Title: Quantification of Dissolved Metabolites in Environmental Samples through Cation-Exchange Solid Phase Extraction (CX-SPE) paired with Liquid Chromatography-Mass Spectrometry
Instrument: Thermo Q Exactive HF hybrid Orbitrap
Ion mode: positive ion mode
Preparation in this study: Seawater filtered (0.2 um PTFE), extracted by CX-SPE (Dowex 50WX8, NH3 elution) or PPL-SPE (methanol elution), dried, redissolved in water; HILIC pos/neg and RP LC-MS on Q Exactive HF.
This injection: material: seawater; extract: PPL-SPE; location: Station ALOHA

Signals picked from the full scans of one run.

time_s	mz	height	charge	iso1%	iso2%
822	290.884	1.9e4	-	-	-
823	126.970	2.6e4	-	-	-
825	105.045	6.6e4	-	-	-
826	292.876	3.4e4	-	-	-
827	140.986	6.3e4	-	-	-
827	202.922	2.7e4	-	-	-
827	318.900	2.5e4	-	-	-
827	226.905	1.9e4	-	-	-
828	73.077	1.6e5	-	-	-
828	94.046	6.9e4	-	-	-
828	540.211	2.1e4	-	-	-
828	305.048	1.8e4	-	-	-
829	250.892	3.0e4	-	-	-
831	250.025	2.0e4	-	-	-
832	133.064	1.8e4	-	-	-
835	61.049	9.1e4	-	-	-
835	78.956	3.9e4	-	-	-
836	162.929	1.9e4	-	-	-
838	402.883	2.2e4	-	-	-
839	213.094	1.9e4	-	-	-
840	184.920	2.1e4	-	-	-
842	313.996	1.7e4	-	-	-
843	105.045	6.6e4	-	-	-
843	120.973	5.1e4	-	-	-
846	296.918	2.4e4	-	-	-
846	149.060	1.9e4	-	-	-
847	124.041	9.6e4	-	-	-
847	97.051	2.7e4	-	-	-
847	247.166	2.0e4	-	-	-
847	399.347	2.0e4	-	-	-
847	144.113	2.0e4	-	-	-
847	120.081	1.7e4	-	-	-
848	112.062	7.5e4	-	-	-
848	96.056	5.4e4	-	-	-
848	120.056	3.4e4	-	-	-
848	70.041	1.8e4	-	-	-
852	292.908	2.5e4	-	-	-
855	226.937	3.4e4	-	-	-
857	186.944	8.6e4	-	-	-
857	121.966	2.0e4	-	-	-
